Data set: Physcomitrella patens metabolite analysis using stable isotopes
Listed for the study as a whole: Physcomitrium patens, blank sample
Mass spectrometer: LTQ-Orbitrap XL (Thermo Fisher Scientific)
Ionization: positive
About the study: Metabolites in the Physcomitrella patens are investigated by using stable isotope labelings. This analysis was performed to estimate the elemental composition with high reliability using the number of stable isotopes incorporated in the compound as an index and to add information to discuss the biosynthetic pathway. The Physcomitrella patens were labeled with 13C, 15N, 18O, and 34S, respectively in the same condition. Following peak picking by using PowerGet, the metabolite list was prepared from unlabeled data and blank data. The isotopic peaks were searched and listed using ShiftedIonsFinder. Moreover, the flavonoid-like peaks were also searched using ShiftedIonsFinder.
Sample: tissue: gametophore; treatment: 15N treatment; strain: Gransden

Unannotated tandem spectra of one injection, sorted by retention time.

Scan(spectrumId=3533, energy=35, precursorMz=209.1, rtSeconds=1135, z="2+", mass_to_charge=[129.1,130.1,131.1,132.1,175.2,226.3,227.2,228.3,243.2,345.3], ab=[13,7,100,8,7,15,61,7,6,6])

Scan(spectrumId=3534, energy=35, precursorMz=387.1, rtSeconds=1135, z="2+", mass_to_charge=[220.1,326.4,364.1,373.2,378.0,378.8,536.2], ab=[1,1,4,1,100,4,1])

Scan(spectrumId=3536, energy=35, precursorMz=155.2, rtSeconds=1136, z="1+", mass_to_charge=[73.0,74.2,155.1], ab=[100,4,1])

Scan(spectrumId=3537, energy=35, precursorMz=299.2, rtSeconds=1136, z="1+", mass_to_charge=[150.2,165.1,166.1,177.2,207.2,233.3,263.3,281.2,299.3], ab=[2,100,1,2,3,2,1,20,1])

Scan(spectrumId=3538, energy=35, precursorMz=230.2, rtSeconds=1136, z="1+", mass_to_charge=[83.0,100.1,184.2,212.2], ab=[1,50,9,100])

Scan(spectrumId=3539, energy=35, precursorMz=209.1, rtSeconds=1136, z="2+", mass_to_charge=[129.1,130.2,131.1,132.0,175.2,226.4,227.2,228.2,243.2,345.3], ab=[13,9,100,7,8,18,63,7,8,6])

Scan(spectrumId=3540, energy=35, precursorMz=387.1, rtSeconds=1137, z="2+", mass_to_charge=[220.2,364.1,378.1,378.7,536.2], ab=[1,3,100,4,1])

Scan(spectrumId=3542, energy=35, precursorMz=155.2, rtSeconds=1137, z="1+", mass_to_charge=[73.1,74.1,155.2], ab=[100,4,1])

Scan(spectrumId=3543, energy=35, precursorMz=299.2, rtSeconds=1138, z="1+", mass_to_charge=[150.1,165.1,177.1,207.2,233.1,237.1,263.2,281.2,299.2], ab=[2,100,2,2,2,2,1,19,2])

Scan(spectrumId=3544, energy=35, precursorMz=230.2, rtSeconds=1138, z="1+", mass_to_charge=[83.2,100.1,184.2,212.2], ab=[2,47,8,100])

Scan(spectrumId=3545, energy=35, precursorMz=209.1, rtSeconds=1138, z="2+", mass_to_charge=[129.1,130.2,131.1,132.1,175.2,226.2,227.2,228.2,243.2,345.3], ab=[13,10,100,9,7,14,76,8,8,7])

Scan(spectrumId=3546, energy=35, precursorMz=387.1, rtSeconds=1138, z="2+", mass_to_charge=[220.2,326.3,364.1,373.1,378.0,378.7,536.3], ab=[1,2,3,1,100,4,1])

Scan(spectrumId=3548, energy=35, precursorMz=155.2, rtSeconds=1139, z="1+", mass_to_charge=[73.0,74.1,155.2], ab=[100,3,3])

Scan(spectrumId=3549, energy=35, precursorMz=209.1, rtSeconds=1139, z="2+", mass_to_charge=[129.1,130.2,131.1,132.1,175.1,226.4,227.2,228.2,243.2,345.4], ab=[12,8,100,8,7,17,67,6,9,6])

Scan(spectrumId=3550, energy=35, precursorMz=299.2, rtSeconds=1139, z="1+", mass_to_charge=[150.2,165.1,166.0,177.1,207.2,233.2,237.2,263.3,281.1,299.2], ab=[2,100,2,2,3,2,2,1,20,2])

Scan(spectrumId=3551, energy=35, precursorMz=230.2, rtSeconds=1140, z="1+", mass_to_charge=[83.1,100.1,184.2,212.1], ab=[1,51,10,100])

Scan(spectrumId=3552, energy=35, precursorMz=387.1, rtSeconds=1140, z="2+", mass_to_charge=[220.2,326.3,364.2,373.1,378.1,378.7,536.2], ab=[2,1,3,2,100,6,2])

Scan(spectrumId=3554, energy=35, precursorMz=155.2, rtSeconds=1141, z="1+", mass_to_charge=[73.0,74.0,83.1,155.3], ab=[100,4,1,3])

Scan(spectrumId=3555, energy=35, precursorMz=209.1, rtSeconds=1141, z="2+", mass_to_charge=[129.1,130.2,131.1,132.1,175.2,226.2,227.2,228.2,243.2,345.2], ab=[13,11,100,9,9,15,78,7,9,6])

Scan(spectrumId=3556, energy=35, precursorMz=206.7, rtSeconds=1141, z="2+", mass_to_charge=[126.1,130.1,131.1,173.2,189.1,224.2,225.1,240.2,341.3,342.4], ab=[13,100,7,6,3,73,11,8,5,3])

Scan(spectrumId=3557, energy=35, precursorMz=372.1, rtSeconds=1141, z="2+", mass_to_charge=[294.0,303.0,303.7,333.1,348.8,349.4,363.0,363.7,471.2,559.3], ab=[11,53,9,7,11,14,100,20,8,8])

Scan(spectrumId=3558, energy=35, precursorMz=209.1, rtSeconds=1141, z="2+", mass_to_charge=[73.0,129.1,131.0,132.1,175.2,227.1,228.2,243.3,287.2,345.2], ab=[2,14,100,12,7,75,12,8,2,9])

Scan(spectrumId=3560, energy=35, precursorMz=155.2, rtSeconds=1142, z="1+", mass_to_charge=[73.0,74.0,83.1,155.2], ab=[100,4,1,2])

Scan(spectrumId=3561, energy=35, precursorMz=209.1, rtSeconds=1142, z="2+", mass_to_charge=[129.1,130.3,131.1,132.0,175.2,226.2,227.2,228.2,243.2,345.3], ab=[12,11,100,9,7,15,74,8,8,6])

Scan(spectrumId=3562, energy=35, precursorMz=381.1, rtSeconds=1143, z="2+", mass_to_charge=[311.2,319.7,320.3,358.3,367.0,372.0,372.8], ab=[4,1,4,2,1,100,6])

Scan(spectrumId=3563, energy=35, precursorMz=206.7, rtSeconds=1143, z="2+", mass_to_charge=[126.1,130.0,131.1,173.2,189.2,224.2,225.3,240.2,341.4,342.4], ab=[13,100,8,8,4,78,11,8,6,2])

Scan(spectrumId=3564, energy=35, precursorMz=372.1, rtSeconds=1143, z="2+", mass_to_charge=[294.1,303.1,303.7,311.2,332.9,349.0,363.0,363.8,471.2,559.3], ab=[11,49,9,9,7,16,100,13,8,10])

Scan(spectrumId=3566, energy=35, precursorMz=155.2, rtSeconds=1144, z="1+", mass_to_charge=[73.0,74.0,155.2], ab=[100,3,2])

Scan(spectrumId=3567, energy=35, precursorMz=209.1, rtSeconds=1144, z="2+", mass_to_charge=[129.1,130.3,131.0,132.1,175.3,226.3,227.2,228.2,243.2,345.2], ab=[14,12,100,9,7,20,74,7,10,5])

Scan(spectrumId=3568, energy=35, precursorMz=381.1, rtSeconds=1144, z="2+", mass_to_charge=[311.1,320.0,358.4,367.0,372.0,372.7], ab=[4,5,1,2,100,7])
